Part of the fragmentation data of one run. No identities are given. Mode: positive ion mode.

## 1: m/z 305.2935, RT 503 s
[80.947, 6]
[95.091, 4]
[109.101, 5]
[113.061, 5]
[123.089, 4]
[180.145, 5]
[185.885, 3]
[186.890, 4]
[189.980, 3]
[235.975, 7]
[238.901, 4]
[255.195, 6]
[262.835, 7]
[305.294, 100]

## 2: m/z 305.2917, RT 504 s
[122.084, 4]
[123.091, 8]
[136.098, 8]
[140.070, 4]
[153.058, 5]
[179.030, 4]
[183.130, 4]
[228.084, 5]
[228.887, 4]
[248.036, 4]
[263.832, 4]
[293.689, 6]
[303.136, 5]
[305.295, 100]

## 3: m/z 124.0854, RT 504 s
[116.972, 2]
[124.087, 100]

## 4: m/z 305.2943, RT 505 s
[107.966, 5]
[121.079, 8]
[122.088, 8]
[123.092, 28]
[162.904, 6]
[164.885, 7]
[194.971, 6]
[272.054, 6]
[273.899, 5]
[305.296, 100]

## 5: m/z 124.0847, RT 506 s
[83.063, 5]
[124.087, 100]

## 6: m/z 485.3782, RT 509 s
[106.078, 12]
[196.886, 8]
[207.194, 8]
[268.296, 20]
[278.982, 8]
[284.810, 8]
[313.237, 9]
[326.287, 24]
[327.294, 17]
[339.796, 8]
[383.354, 10]
[444.800, 8]
[482.424, 9]
[485.376, 100]

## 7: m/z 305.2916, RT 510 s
[107.064, 8]
[117.071, 6]
[123.096, 6]
[124.091, 8]
[149.104, 7]
[163.103, 7]
[165.137, 6]
[183.932, 11]
[209.084, 6]
[228.127, 11]
[237.144, 7]
[252.124, 9]
[262.835, 8]
[305.294, 100]

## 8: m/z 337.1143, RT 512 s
[97.102, 41]
[141.086, 73]
[152.007, 46]
[162.057, 81]
[162.104, 54]
[164.871, 59]
[184.894, 49]
[239.135, 68]
[252.873, 100]
[290.878, 54]
[300.810, 44]
[321.316, 59]
[333.305, 44]
[335.221, 83]

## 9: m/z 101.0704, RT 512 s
[89.006, 9]
[101.072, 100]

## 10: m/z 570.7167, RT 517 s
[122.018, 11]
[162.905, 9]
[163.997, 8]
[165.091, 11]
[256.212, 10]
[282.283, 16]
[300.294, 18]
[329.334, 13]
[386.778, 9]
[420.786, 9]
[447.220, 9]
[515.291, 9]
[568.568, 37]
[570.718, 100]

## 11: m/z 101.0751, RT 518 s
[98.012, 10]
[101.072, 100]

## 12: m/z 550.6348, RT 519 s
[83.085, 4]
[85.062, 4]
[209.177, 6]
[226.945, 4]
[238.916, 4]
[246.926, 5]
[280.257, 5]
[298.344, 8]
[383.015, 4]
[384.736, 6]
[386.792, 4]
[530.842, 4]
[547.462, 11]
[550.629, 100]

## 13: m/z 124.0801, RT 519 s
[83.063, 100]
[84.047, 52]
[115.969, 34]

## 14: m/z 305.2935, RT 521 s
[90.978, 9]
[109.076, 11]
[121.076, 17]
[135.091, 8]
[148.108, 5]
[164.892, 8]
[168.031, 7]
[205.869, 7]
[218.897, 5]
[232.890, 6]
[242.851, 6]
[261.164, 6]
[290.276, 6]
[305.293, 100]

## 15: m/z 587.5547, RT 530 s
[138.056, 4]
[184.892, 4]
[256.112, 3]
[257.165, 4]
[278.281, 3]
[284.814, 3]
[299.142, 5]
[300.140, 3]
[437.198, 4]
[545.666, 3]
[568.534, 4]
[579.451, 3]
[584.394, 4]
[587.548, 100]

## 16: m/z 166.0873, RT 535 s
[107.090, 12]
[116.893, 16]
[120.081, 71]
[123.090, 18]
[124.088, 100]
[125.069, 47]
[125.091, 21]
[149.085, 35]

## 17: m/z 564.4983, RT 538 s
[158.963, 8]
[226.957, 6]
[281.292, 11]
[282.278, 68]
[283.278, 13]
[299.304, 9]
[309.327, 13]
[310.312, 59]
[311.310, 16]
[312.314, 6]
[327.337, 14]
[561.337, 8]
[561.391, 4]
[564.497, 100]

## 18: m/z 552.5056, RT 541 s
[90.977, 5]
[250.249, 5]
[262.253, 11]
[263.261, 7]
[280.260, 5]
[284.809, 6]
[298.352, 10]
[384.737, 6]
[516.481, 7]
[517.486, 5]
[534.479, 18]
[535.483, 5]
[536.487, 6]
[550.627, 100]

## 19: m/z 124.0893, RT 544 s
[83.065, 1]
[92.947, 1]
[116.974, 2]
[124.086, 100]

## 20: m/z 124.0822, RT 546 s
[83.063, 100]
[84.055, 58]
[115.964, 55]
[116.970, 76]

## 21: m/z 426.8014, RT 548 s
[90.978, 31]
[163.109, 20]
[164.848, 7]
[165.089, 100]
[176.083, 9]
[177.089, 18]
[186.105, 8]
[189.123, 8]
[190.900, 8]
[191.103, 23]
[203.106, 8]
[205.120, 22]
[252.234, 8]
[275.199, 9]

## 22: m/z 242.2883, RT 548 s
[85.104, 100]
[90.978, 44]
[107.968, 59]
[130.159, 73]
[130.997, 41]
[173.060, 83]
[182.896, 61]
[197.098, 68]

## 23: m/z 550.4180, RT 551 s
[133.099, 25]
[169.105, 40]
[184.882, 28]
[191.891, 30]
[194.108, 30]
[227.186, 31]
[294.945, 28]
[298.347, 73]
[343.887, 25]
[357.256, 35]
[406.375, 27]
[458.362, 30]
[547.352, 25]
[550.414, 100]

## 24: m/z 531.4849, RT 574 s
[87.082, 4]
[90.975, 6]
[112.062, 8]
[118.089, 4]
[158.967, 11]
[184.884, 4]
[226.945, 36]
[227.950, 5]
[255.279, 7]
[292.149, 4]
[362.970, 5]
[366.364, 4]
[373.073, 4]
[531.490, 100]

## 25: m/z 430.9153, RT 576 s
[90.979, 55]
[158.966, 11]
[184.887, 14]
[219.143, 7]
[226.907, 8]
[226.949, 100]
[273.190, 8]
[294.932, 17]
[346.290, 9]
[428.308, 7]
[428.339, 7]
[429.285, 15]
[429.310, 15]
[429.368, 12]

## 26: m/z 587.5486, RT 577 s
[90.977, 10]
[135.004, 11]
[158.964, 16]
[184.972, 11]
[190.903, 10]
[226.951, 20]
[252.892, 13]
[348.259, 12]
[352.892, 13]
[420.888, 12]
[463.273, 10]
[469.661, 9]
[584.410, 16]
[587.550, 100]

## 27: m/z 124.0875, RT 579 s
[83.062, 1]
[124.087, 100]

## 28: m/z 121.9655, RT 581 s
[83.066, 20]
[90.067, 7]
[117.958, 5]
[121.967, 100]

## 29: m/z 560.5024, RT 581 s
[90.979, 25]
[131.084, 9]
[158.962, 20]
[159.967, 10]
[161.131, 8]
[226.951, 30]
[276.040, 13]
[286.826, 10]
[326.881, 13]
[354.895, 12]
[540.473, 9]
[544.403, 9]
[557.486, 12]
[560.511, 100]

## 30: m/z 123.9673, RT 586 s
[83.064, 100]
[107.063, 33]
[116.964, 60]

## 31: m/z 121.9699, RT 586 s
[121.966, 100]
[122.068, 3]
[122.097, 8]

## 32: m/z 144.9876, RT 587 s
[121.966, 100]
[123.964, 8]
[131.961, 11]

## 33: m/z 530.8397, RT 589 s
[90.978, 40]
[158.965, 12]
[180.057, 7]
[200.950, 9]
[223.062, 6]
[226.949, 100]
[228.951, 7]
[234.014, 7]
[266.253, 7]
[289.123, 6]
[294.876, 7]
[360.223, 7]
[466.239, 7]
[483.358, 6]

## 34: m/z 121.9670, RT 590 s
[121.057, 5]
[121.078, 11]
[121.967, 100]
[122.070, 12]
[122.096, 9]

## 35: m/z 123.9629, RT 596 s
[83.062, 32]
[115.967, 9]
[123.964, 100]

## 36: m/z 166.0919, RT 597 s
[84.048, 10]
[106.067, 12]
[124.088, 100]
[125.081, 16]
[125.108, 10]
[148.044, 13]

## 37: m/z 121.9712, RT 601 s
[120.968, 12]
[121.859, 8]
[121.948, 10]
[121.968, 100]
[122.095, 24]

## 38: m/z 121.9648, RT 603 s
[93.072, 4]
[121.967, 100]

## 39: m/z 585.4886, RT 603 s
[135.117, 5]
[186.126, 4]
[225.934, 5]
[226.953, 4]
[270.949, 5]
[328.232, 8]
[352.909, 5]
[450.987, 4]
[526.426, 5]
[558.004, 4]
[582.380, 9]
[582.478, 4]
[582.857, 6]
[585.487, 100]

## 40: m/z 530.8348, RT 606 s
[90.979, 18]
[158.962, 35]
[225.964, 6]
[226.913, 10]
[226.949, 100]
[227.946, 14]
[236.140, 6]
[258.963, 8]
[291.287, 6]
[394.902, 7]
[464.992, 6]
[465.233, 13]
[513.516, 7]
[515.489, 6]

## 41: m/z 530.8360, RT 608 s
[90.979, 26]
[132.982, 7]
[158.961, 16]
[195.974, 6]
[226.950, 100]
[243.940, 6]
[294.236, 6]
[362.924, 13]
[379.199, 8]
[394.264, 6]
[460.445, 6]
[485.098, 9]
[485.319, 6]
[529.234, 6]

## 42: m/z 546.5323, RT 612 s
[80.951, 7]
[226.947, 11]
[243.939, 12]
[280.265, 100]
[281.265, 10]
[298.317, 6]
[300.040, 6]
[326.294, 7]
[377.220, 7]
[453.858, 7]
[461.021, 11]
[476.961, 8]
[527.541, 9]
[543.245, 9]

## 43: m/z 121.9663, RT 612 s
[98.953, 5]
[105.047, 6]
[121.966, 100]

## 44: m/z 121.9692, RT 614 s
[103.955, 7]
[105.074, 11]
[121.967, 100]

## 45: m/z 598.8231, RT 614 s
[90.979, 17]
[158.962, 37]
[220.918, 7]
[226.948, 100]
[229.954, 6]
[294.931, 7]
[344.247, 6]
[362.930, 32]
[406.959, 7]
[427.107, 8]
[430.903, 7]
[515.156, 8]
[529.972, 9]
[596.663, 9]

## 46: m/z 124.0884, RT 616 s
[83.062, 4]
[124.087, 100]

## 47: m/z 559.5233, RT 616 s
[90.980, 9]
[118.971, 5]
[123.043, 4]
[135.089, 4]
[216.922, 4]
[220.014, 4]
[226.954, 8]
[291.277, 4]
[424.942, 4]
[503.534, 4]
[504.198, 4]
[510.922, 4]
[515.312, 7]
[559.518, 100]

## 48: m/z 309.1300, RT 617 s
[90.979, 5]
[240.951, 4]
[242.923, 5]
[269.109, 4]
[269.744, 7]
[289.124, 6]
[307.153, 5]
[307.202, 9]
[309.130, 100]

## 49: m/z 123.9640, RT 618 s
[83.059, 25]
[118.946, 21]
[123.962, 100]

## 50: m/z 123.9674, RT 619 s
[83.062, 29]
[116.958, 9]
[123.965, 100]

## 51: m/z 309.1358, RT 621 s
[90.974, 40]
[99.121, 60]
[167.068, 52]
[172.982, 100]
[181.087, 48]
[241.035, 31]
[253.149, 52]
[265.080, 38]
[266.967, 31]
[268.979, 50]
[293.142, 50]
[307.211, 36]
[307.305, 41]

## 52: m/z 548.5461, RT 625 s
[152.142, 24]
[184.025, 34]
[264.267, 38]
[264.303, 23]
[276.952, 25]
[282.277, 41]
[298.341, 100]
[421.977, 26]
[481.226, 38]
[527.517, 31]
[545.539, 34]
[546.453, 31]
[546.538, 52]
[548.547, 29]

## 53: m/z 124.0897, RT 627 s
[83.063, 2]
[107.055, 1]
[124.087, 100]

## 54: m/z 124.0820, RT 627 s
[84.047, 72]
[107.065, 100]
[121.977, 82]

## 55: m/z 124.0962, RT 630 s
[83.062, 59]
[107.062, 45]
[121.965, 100]

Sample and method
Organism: Homo sapiens
Acquired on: impact
Sample: extract: ethanol-water (9:1); material: feces; clinical group: healthy; time: day 6; method: C18 reverse phase, ESI positive, Maxis Impact HD
Title: Malawi Legume Study
Accession: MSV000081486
